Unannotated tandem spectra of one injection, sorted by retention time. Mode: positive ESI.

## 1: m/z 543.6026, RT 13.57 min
INTENSE (over 20%):
160.9821, 177.9601, 208.0672, 230.0375, 245.2003, 248.0231, 263.1810
MODERATE (5 to 20%):
163.0775, 179.0673, 186.0218, 189.0619, 201.9548, 204.8967, 215.0862, 220.0871, 232.0086, 248.9863, 261.1476, 262.0604, 264.2880, 265.1561, 280.1781, 282.0374, 482.2360, 493.2899, 510.2763, 512.2516, 524.1488

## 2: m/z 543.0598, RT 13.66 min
INTENSE (over 20%):
161.0306, 178.0994, 245.1757, 248.0402, 263.2133, 297.0191
MODERATE (5 to 20%):
161.9668, 177.0011, 185.9988, 187.0831, 202.0623, 204.0533, 208.0132, 220.0034, 230.0884, 231.0577, 249.0250, 262.0343, 264.1903, 265.2722, 465.3544, 482.2936, 496.1956, 506.3528, 510.2698, 512.3280, 524.2481, 525.4338

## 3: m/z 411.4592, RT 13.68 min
INTENSE (over 20%):
191.0680, 227.1064, 239.1390, 243.1064, 251.1643, 267.1418, 269.1266, 285.1438, 287.1530, 291.1456, 309.2191, 315.1823, 327.1476, 341.1952, 375.2873, 391.2660, 392.2494, 393.2906, 394.3749
MODERATE (5 to 20%):
161.0848, 199.1057, 235.1348, 253.1038, 283.1219, 323.2032, 324.2207, 329.1907, 383.2708

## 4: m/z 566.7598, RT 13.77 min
INTENSE (over 20%):
341.2698, 342.2987, 387.2163, 387.7037, 388.2036
MODERATE (5 to 20%):
388.7062, 415.1378, 417.2297, 507.1862
FAINT (up to 5%):
267.1540, 343.2569, 359.0826, 359.4136, 389.2076, 433.2046, 436.2525, 489.2514, 507.3593, 508.2932, 547.8986, 549.1796

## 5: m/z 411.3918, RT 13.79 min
INTENSE (over 20%):
269.1541, 285.1311, 353.2586, 354.2425, 391.2419, 393.2691
MODERATE (5 to 20%):
161.1019, 173.0932, 191.0750, 227.1431, 229.1115, 241.1112, 251.0791, 267.1468, 270.1388, 271.1418, 281.2106, 287.1448, 309.2587, 313.1900, 323.2124, 341.1792, 373.2827, 392.2596, 394.2684
FAINT (up to 5%):
187.0984, 283.2014, 375.2612

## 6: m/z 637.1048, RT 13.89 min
INTENSE (over 20%):
321.1873, 337.1069, 339.2190, 619.3638
MODERATE (5 to 20%):
322.2307, 340.2841, 577.2692, 603.2521, 618.3920, 620.3705
FAINT (up to 5%):
336.1025, 351.0847, 403.0000, 490.4612, 491.3005, 492.3102, 559.2728, 572.2426, 575.5583, 576.5240, 589.3979, 599.2623, 601.3726, 617.1187, 617.4141, 619.5336, 626.2722, 627.3934

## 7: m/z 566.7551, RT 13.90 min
INTENSE (over 20%):
327.1329, 341.3102, 387.2070, 387.6915, 388.2524, 547.3549, 548.4834, 549.4348, 550.1697, 550.4742, 551.3342
MODERATE (5 to 20%):
282.2599, 295.2617, 296.3206, 329.0637, 357.1706, 388.6520, 467.3089, 468.3032, 507.2577, 521.3640, 523.2385, 531.2858, 532.4371, 536.2766, 537.1712, 538.5731, 556.8467

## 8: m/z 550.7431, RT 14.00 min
INTENSE (over 20%):
294.2618
MODERATE (5 to 20%):
282.2506, 295.2587, 300.2646, 532.4666, 533.2942
FAINT (up to 5%):
252.2207, 266.2440, 296.2050, 301.2575, 417.3626, 534.5214

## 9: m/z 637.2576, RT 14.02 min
INTENSE (over 20%):
321.2194, 337.0669, 339.2246, 619.3719, 620.3865
MODERATE (5 to 20%):
322.1474, 329.1714, 335.2001, 338.1130, 340.2626, 431.2519, 457.2279, 458.2621, 491.2579, 573.3276, 575.5309, 576.4459, 590.3426, 591.3123, 592.3657, 599.5696, 600.3586, 601.3685, 602.4155, 603.4171, 617.4619, 618.4396, 621.4724

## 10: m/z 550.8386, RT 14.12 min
INTENSE (over 20%):
294.2663, 296.3153, 297.2904, 532.4984
MODERATE (5 to 20%):
280.3113, 295.2430, 298.2386, 300.2332, 393.1194, 531.3315, 533.4197, 534.4938
FAINT (up to 5%):
253.1389, 263.1075, 270.1798, 273.1553, 276.1977, 282.1041, 299.2157, 315.0506, 326.1781, 355.2438, 449.1703, 485.2093, 491.2119, 505.3378, 531.0588, 533.6457

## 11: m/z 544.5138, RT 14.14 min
INTENSE (over 20%):
248.0445, 249.0142, 527.3412
MODERATE (5 to 20%):
161.0439, 161.9697, 163.0610, 178.0360, 191.0801, 191.9884, 201.9941, 203.0450, 204.1613, 220.0220, 230.0446, 262.0514, 265.2012, 280.0236, 415.3083, 468.1469, 484.2408, 485.1184, 509.3969, 525.3331, 526.3684, 526.8362, 535.4951
FAINT (up to 5%):
206.1342, 527.7433

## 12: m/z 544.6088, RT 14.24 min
INTENSE (over 20%):
161.0340, 178.0512, 247.9868, 249.0210, 265.2018
MODERATE (5 to 20%):
162.0658, 186.0271, 201.9969, 208.0249, 220.0153, 230.0151, 247.1866, 266.1609, 495.3345, 513.1348, 526.3129
FAINT (up to 5%):
176.0235, 179.0619, 187.0577, 203.1470, 206.9781, 221.0840, 250.0816, 264.8669, 416.2951, 494.4359, 511.3988, 527.4512

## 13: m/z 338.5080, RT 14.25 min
INTENSE (over 20%):
134.0865, 266.1213, 267.1705
MODERATE (5 to 20%):
106.0705, 135.1000, 268.1689, 281.0622, 282.1820
FAINT (up to 5%):
148.9944, 170.0367, 226.1836, 252.1284

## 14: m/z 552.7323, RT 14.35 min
INTENSE (over 20%):
296.2644, 297.2951, 300.2517
MODERATE (5 to 20%):
282.2887, 301.2575, 534.4874
FAINT (up to 5%):
283.2262, 298.2894, 516.5262, 535.4954

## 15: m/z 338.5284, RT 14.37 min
INTENSE (over 20%):
134.0790, 266.1181, 267.1505
MODERATE (5 to 20%):
119.0407, 135.0767, 147.0185, 198.1866, 199.0430, 210.0754, 219.9593, 252.1049, 253.1403, 267.3164, 280.1654, 310.1563, 319.3355
FAINT (up to 5%):
106.0125, 157.1118, 170.1169, 184.2091, 211.0883, 226.1682, 235.0219, 240.1683, 247.1482, 250.0529, 269.2292, 283.0446

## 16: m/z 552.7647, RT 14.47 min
INTENSE (over 20%):
296.3081, 300.2795
MODERATE (5 to 20%):
282.3105, 297.2805, 298.2280, 301.2913, 534.4680, 535.4319, 550.5198
FAINT (up to 5%):
211.0458, 294.1819, 310.2036, 414.2522, 494.4213, 533.3000, 536.3746, 542.2343

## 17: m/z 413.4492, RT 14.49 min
INTENSE (over 20%):
393.2845, 394.2749
MODERATE (5 to 20%):
268.1588, 269.1595, 301.1069, 335.3498, 395.2639
FAINT (up to 5%):
173.1209, 189.0277, 201.1637, 211.1677, 249.1774, 251.1426, 259.2102, 267.1985, 270.2125, 283.2074, 284.1630, 285.1833, 287.1395, 291.2139, 305.2208, 309.1940, 311.2003, 323.1989, 375.2550, 383.2704, 396.2907

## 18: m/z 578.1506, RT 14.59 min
INTENSE (over 20%):
326.2452, 560.4767, 561.5186
MODERATE (5 to 20%):
264.2158, 280.2397, 310.2216, 322.2828, 323.2523, 558.4496, 576.4640
FAINT (up to 5%):
265.2682, 276.2609, 277.0945, 282.2881, 295.2092, 296.1861, 298.2076, 299.1233, 311.1655, 327.2217, 328.3082, 494.1782, 530.3511, 531.3766, 532.5508, 541.4464, 550.4846, 559.4868

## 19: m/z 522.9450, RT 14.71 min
INTENSE (over 20%):
270.3033, 298.3356
MODERATE (5 to 20%):
271.3023, 299.3033
FAINT (up to 5%):
296.3460, 300.3344, 374.2129, 380.4153, 419.3640, 452.2730, 461.3031, 504.2281, 506.4788

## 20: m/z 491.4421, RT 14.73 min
INTENSE (over 20%):
164.0218, 171.1468, 188.9672, 296.3663, 299.1160, 324.1967, 329.9904, 335.1737, 351.1158, 354.1482, 359.8342, 362.2494, 379.3311, 419.2502, 427.2408, 428.3033, 429.3172, 432.3144, 436.2943, 445.1190, 447.3122, 456.6782, 472.0221, 472.3122, 473.2787, 474.2993, 475.4204, 478.2676

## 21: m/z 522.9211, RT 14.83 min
INTENSE (over 20%):
270.2735, 298.3535, 504.4957, 505.3874, 506.2057, 506.5310
MODERATE (5 to 20%):
277.1875, 296.2755, 299.3036, 299.9882, 358.9946, 366.2404, 382.3385, 393.1459, 394.1779, 411.2496, 412.2184, 461.1960, 462.4132, 463.3106, 475.3533, 476.2987, 477.2804, 488.4597, 491.3740, 503.4080, 504.7801, 505.0740

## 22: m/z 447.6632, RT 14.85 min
INTENSE (over 20%):
200.0260, 318.1839, 336.1730, 430.3533
MODERATE (5 to 20%):
224.0312, 319.1852, 335.1447, 337.1846, 403.2560, 411.3007, 429.3300, 430.0979, 431.0420
FAINT (up to 5%):
131.0842, 143.0442, 172.0654, 193.0837, 210.0872, 247.0891, 284.0220, 301.3029, 307.0531, 385.2719, 388.1780, 391.2684, 427.3343, 428.2895, 428.9771

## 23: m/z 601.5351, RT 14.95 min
INTENSE (over 20%):
323.1628
MODERATE (5 to 20%):
321.1176, 375.0219, 391.2402, 412.1157, 527.4930, 582.3752, 583.5170, 584.4769, 591.3032
FAINT (up to 5%):
291.1783, 307.9906, 349.1781, 384.2413, 397.2722, 405.1002, 411.2511, 463.2434, 475.1606, 475.4660, 479.0844, 503.1781, 541.4282, 544.3035, 562.2097, 584.7526, 585.1493, 586.1470

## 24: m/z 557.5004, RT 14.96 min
INTENSE (over 20%):
537.5017, 538.4650
MODERATE (5 to 20%):
259.0530, 264.3187, 305.0710, 310.1678, 311.3335, 329.2501, 372.3129, 375.1130, 431.2317, 431.4967, 484.4102, 540.3420, 555.5476
FAINT (up to 5%):
185.0901, 263.1556, 265.2114, 298.2179, 299.1066, 300.1770, 396.3031, 429.0858, 475.1187, 495.1863, 536.3788, 539.2186, 553.3296

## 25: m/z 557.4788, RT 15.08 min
INTENSE (over 20%):
537.4995, 538.4574
MODERATE (5 to 20%):
264.2524, 275.2298, 299.2866, 300.2303, 311.2613, 312.2698, 371.1094, 431.2941, 511.3425, 526.3522, 539.4732, 540.2671, 555.5444
FAINT (up to 5%):
200.9979, 215.0548, 265.1961, 310.2830, 317.1565, 370.2635, 373.2697, 375.2094, 411.3103, 421.4906, 496.6041, 541.3821, 548.6807

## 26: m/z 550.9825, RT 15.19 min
INTENSE (over 20%):
298.3358, 299.3143
MODERATE (5 to 20%):
280.2661, 326.1729, 531.4420, 532.5063, 534.3094
FAINT (up to 5%):
237.1622, 238.0843, 241.0079, 252.9595, 282.0937, 296.2933, 300.3711, 310.1403, 343.3110, 366.9281, 377.2346, 393.1183, 419.2364, 437.3565, 466.2389, 475.3569, 490.4761, 506.5645, 514.3657, 534.4767, 535.3722

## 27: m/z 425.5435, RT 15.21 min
INTENSE (over 20%):
143.9713, 176.0861, 177.0622, 184.0557, 186.0735, 298.1745, 311.9818, 313.1099, 365.0809, 367.2448, 379.3501, 389.2788, 396.1378, 406.3644, 407.2954, 408.3774
MODERATE (5 to 20%):
137.1100, 175.1568, 201.1001, 221.1779, 239.0437, 243.0465, 259.2018, 269.0359, 284.7285, 337.1852, 368.2830, 369.2379

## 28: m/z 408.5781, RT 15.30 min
INTENSE (over 20%):
226.1003, 240.1378, 268.1234, 350.2653, 351.2733, 364.2749, 366.3195, 367.2513, 380.2703, 390.2623
MODERATE (5 to 20%):
213.0833, 227.1111, 255.1393, 269.1955, 282.1784, 294.1925, 308.1771, 322.2453, 365.3085, 381.2934, 391.2775
FAINT (up to 5%):
186.1146, 225.1998, 283.1553, 284.1817, 296.2355, 336.2694, 352.2544

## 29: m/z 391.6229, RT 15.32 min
INTENSE (over 20%):
134.0627, 149.0220, 166.9655, 173.0565, 225.1513, 265.1006, 266.1579, 267.1580, 279.0748, 321.1670, 334.2187, 348.3607, 372.3288, 373.2294
MODERATE (5 to 20%):
163.0695, 183.1202, 226.0789, 237.0888, 247.1804, 251.1000, 268.1720, 275.2443, 303.0780, 307.1921, 308.1714, 320.1182, 349.2960, 350.1849

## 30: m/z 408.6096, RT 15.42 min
INTENSE (over 20%):
226.1000, 268.1375, 350.2401, 351.2302, 364.2660, 366.3005, 367.2805, 380.3017, 390.2808, 391.2615
MODERATE (5 to 20%):
195.0908, 207.1207, 211.0221, 213.1247, 240.1802, 241.0958, 242.0774, 267.1954, 269.1719, 296.1190, 308.2107, 322.2663, 324.2592, 336.1290, 352.2415, 365.2763, 381.3568, 389.2368

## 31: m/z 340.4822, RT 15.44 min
INTENSE (over 20%):
111.0629, 116.1456, 121.1062, 123.1338, 130.1040, 135.1718, 140.1674, 144.0544, 149.1423, 163.1579, 169.9198, 172.1210, 186.1392, 200.2267, 214.2418, 228.1849, 242.1889, 256.2619, 270.3356, 271.1251, 284.2866, 298.2328, 303.3159, 321.2898
MODERATE (5 to 20%):
128.0877, 191.0929, 299.2320, 313.0854

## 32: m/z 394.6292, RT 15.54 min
INTENSE (over 20%):
134.0612, 322.2096, 323.2299
MODERATE (5 to 20%):
135.0452, 252.1723, 268.1153, 282.1624, 324.2271
FAINT (up to 5%):
252.9792, 308.1466

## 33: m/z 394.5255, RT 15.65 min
INTENSE (over 20%):
134.0967, 267.1590, 268.1345, 269.1412
MODERATE (5 to 20%):
135.1280, 199.0358, 211.0996, 225.0660, 251.0864, 270.1622, 283.1535, 309.1783, 322.2358, 323.2030, 335.2289, 336.2064, 375.3281
FAINT (up to 5%):
171.1199, 209.1082, 213.1123, 215.1017, 227.1227, 249.0885, 252.1489, 253.1414, 282.1864, 291.1519, 324.2817

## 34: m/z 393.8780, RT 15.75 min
INTENSE (over 20%):
134.0787, 267.0937, 268.1192, 269.1049, 322.2075, 323.1757
MODERATE (5 to 20%):
135.1330, 199.0878, 211.0797, 253.0284, 282.1855, 309.1996, 324.1949, 335.2477, 336.2543, 375.2607
FAINT (up to 5%):
197.0222, 213.1581, 225.0880, 227.0717, 235.0933, 251.2153, 252.1541, 270.1253, 279.1551, 283.2426, 295.1585, 310.1533

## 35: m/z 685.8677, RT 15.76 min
INTENSE (over 20%):
339.1782, 405.3104, 415.2717, 419.2720, 427.1781, 431.1461, 515.5018, 546.0541, 558.2421, 599.4281, 615.5220, 616.4108, 617.3038, 621.5535, 624.3969, 640.2114, 650.0852, 651.4078, 652.3970, 658.8351, 666.4290, 678.4280, 683.5532
MODERATE (5 to 20%):
283.0217, 497.2105, 515.2745, 651.2517, 669.3026

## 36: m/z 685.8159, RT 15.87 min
INTENSE (over 20%):
261.0543, 399.4282, 426.2717, 427.2345, 429.0616, 431.4297, 448.1811, 489.2914, 513.3333, 515.3455, 520.6234, 575.5786, 578.2112, 627.3881, 640.2702, 641.3007, 646.3353, 647.8378, 649.4529, 649.8619, 650.4810, 651.3762, 655.3141, 667.5234, 668.2527, 675.8450, 676.8002, 680.4908

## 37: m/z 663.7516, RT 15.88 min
INTENSE (over 20%):
495.3043, 551.2742, 552.2716, 607.2926, 608.2660
MODERATE (5 to 20%):
336.1635, 496.2558, 549.3101, 553.2657
FAINT (up to 5%):
449.2783, 497.2308, 551.8269, 603.4619, 607.8850, 608.4217, 609.2999, 625.4765, 629.3907, 647.4862

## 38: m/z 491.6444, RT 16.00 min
INTENSE (over 20%):
473.4054, 474.4053
MODERATE (5 to 20%):
217.1627, 241.1703, 259.1499, 277.1678, 377.2454, 472.3727, 475.3223
FAINT (up to 5%):
145.1757, 161.1072, 163.1326, 171.1018, 231.1461, 242.1893, 260.2507, 278.2023, 335.2088, 351.2566, 353.1749, 361.1845, 365.1520, 378.3299, 381.2034, 445.1025, 446.1588, 472.7534, 489.3653

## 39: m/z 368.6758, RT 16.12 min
INTENSE (over 20%):
130.1457, 312.3517
MODERATE (5 to 20%):
106.9907, 131.0390, 172.2094, 229.0605, 253.1469, 255.1155, 256.2361, 267.9993, 298.3345, 307.1468, 313.2810, 322.3602, 324.2880, 349.1059
FAINT (up to 5%):
184.0221, 193.1156, 200.2199, 212.9619, 241.1156, 257.0698, 284.3214, 310.0220, 323.0842, 326.2038

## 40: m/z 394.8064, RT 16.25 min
INTENSE (over 20%):
134.0935, 268.1552, 269.1628, 322.1871, 323.2119
MODERATE (5 to 20%):
130.1521, 135.1110, 211.0679, 251.0775, 267.1689, 270.1285, 282.1678, 283.2056, 309.1825, 311.1740, 324.2253, 335.2214, 349.1723, 375.2631, 376.2608, 377.0374
FAINT (up to 5%):
198.1199, 215.1921, 227.0275, 241.0888, 253.1142, 254.2525, 348.2622

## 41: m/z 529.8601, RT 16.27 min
INTENSE (over 20%):
512.5001, 513.4478
MODERATE (5 to 20%):
282.2869, 511.3990
FAINT (up to 5%):
314.9958, 315.1880, 349.0787, 483.2195, 510.4343

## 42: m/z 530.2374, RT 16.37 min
INTENSE (over 20%):
512.5043, 513.4874
MODERATE (5 to 20%):
282.3260, 510.4916, 511.4258, 514.4873
FAINT (up to 5%):
264.2608, 395.2726, 445.3785

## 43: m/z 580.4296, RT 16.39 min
INTENSE (over 20%):
310.2049, 561.4604, 562.4602, 563.4730
MODERATE (5 to 20%):
264.1991, 280.2416, 324.3025, 326.3224, 502.5293, 503.4757, 518.4722, 520.5114, 522.4502, 534.2948, 560.5028, 564.4809, 578.3917
FAINT (up to 5%):
311.2164, 322.3696, 325.2805, 375.1516, 467.3633, 469.2175, 496.3011, 521.3440, 521.5199, 544.4785, 562.0795

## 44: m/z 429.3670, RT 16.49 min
INTENSE (over 20%):
164.9995, 166.1173, 175.0194, 177.0658, 202.0738, 203.1752, 205.0513, 245.2034, 259.0491, 261.0582, 283.1522, 286.0878, 288.0695, 303.0082, 311.1349, 315.1176, 316.0987, 325.1910, 329.1400, 381.3081, 383.2914, 385.2386, 401.2665, 409.2337, 410.3272, 411.2918, 412.2675, 427.3060

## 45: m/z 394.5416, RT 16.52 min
INTENSE (over 20%):
134.0988, 268.0810, 322.1990, 323.2294
MODERATE (5 to 20%):
135.0737, 173.1027, 267.0726, 269.1503, 282.1927, 311.1990, 324.2462, 335.2432, 349.2036, 375.3188, 377.2162
FAINT (up to 5%):
199.1448, 223.1123, 227.1176, 250.0219, 251.1475, 252.1321, 253.0366, 270.1989, 324.0497, 336.2210, 350.2233, 353.4101, 376.2698

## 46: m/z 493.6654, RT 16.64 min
INTENSE (over 20%):
243.1553, 261.1772, 279.1577, 381.2504, 475.3585, 476.3810
MODERATE (5 to 20%):
244.1921, 262.1942, 382.2520, 475.8871
FAINT (up to 5%):
148.9851, 159.0689, 163.0654, 165.0960, 173.0873, 177.1523, 219.1599, 269.0588, 280.2466, 313.0788, 313.2676, 474.3911

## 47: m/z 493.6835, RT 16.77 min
INTENSE (over 20%):
243.1489, 261.2310, 279.1877, 381.2435, 475.3699, 476.3874
MODERATE (5 to 20%):
217.1696, 244.1217, 262.1644, 269.1821, 277.2098, 278.1318, 280.1341, 382.2657, 439.2024, 447.3588, 474.4543, 474.8098
FAINT (up to 5%):
155.0497, 173.1346, 187.0350, 210.1670, 264.1246, 295.0701, 304.3022, 326.3113, 335.0796, 383.1672

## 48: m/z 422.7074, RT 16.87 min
INTENSE (over 20%):
134.0957, 336.2468, 337.2431
MODERATE (5 to 20%):
148.1030, 296.1793, 322.2321, 350.2352, 351.2429
FAINT (up to 5%):
120.0681, 135.0798, 149.1469, 162.0146, 195.1052, 210.1271, 323.1303, 338.2409, 364.3330

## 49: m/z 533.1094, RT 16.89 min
INTENSE (over 20%):
195.0483, 251.0698, 339.2784, 513.4020, 531.4012
MODERATE (5 to 20%):
196.0146, 293.1699, 340.2520, 349.1863, 350.1416, 361.2327, 387.2663, 403.2401, 405.1934, 489.4117, 514.4005, 515.1525, 515.3324, 515.5503, 516.5322
FAINT (up to 5%):
240.1469, 247.0532, 321.0218, 324.2404, 371.2417, 435.4705, 451.0211, 516.2451

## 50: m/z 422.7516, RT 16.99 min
INTENSE (over 20%):
336.2476, 337.2559
MODERATE (5 to 20%):
134.0932, 148.0860, 296.2066, 322.2110, 350.2913, 351.2419
FAINT (up to 5%):
162.1581, 323.1967, 352.2806

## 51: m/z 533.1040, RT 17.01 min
INTENSE (over 20%):
195.0448, 251.0823, 339.2764, 531.3248
MODERATE (5 to 20%):
197.0618, 247.1375, 279.3176, 307.0538, 349.1158, 361.2250, 362.1930, 385.8348, 394.2718, 483.3439, 489.3072, 513.4922, 514.4452, 515.3459, 516.1560, 516.4192
FAINT (up to 5%):
188.0533, 252.1663, 264.1058, 325.1689, 340.2747, 364.2543, 405.2201, 412.3422

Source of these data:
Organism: Fungi
Instrument: amaZon X
Preparation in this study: Crude extracts of fungal strains in pure culture analysed by UPLC-ESI-MS/MS on an amaZon X ion trap.
Study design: Crude extracts of many fungal strains isolated from plant root endosphere were profiled by UPLC-ESI-MS/MS for chemotaxonomy. Each run is a different strain in pure culture.
This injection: material: crude extract of pure fungal culture; setting: root endosphere isolate; method: UPLC-ESI-MS/MS, amaZon X
Dataset: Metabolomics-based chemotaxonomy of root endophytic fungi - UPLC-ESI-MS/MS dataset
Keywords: Endophytes, Fungi
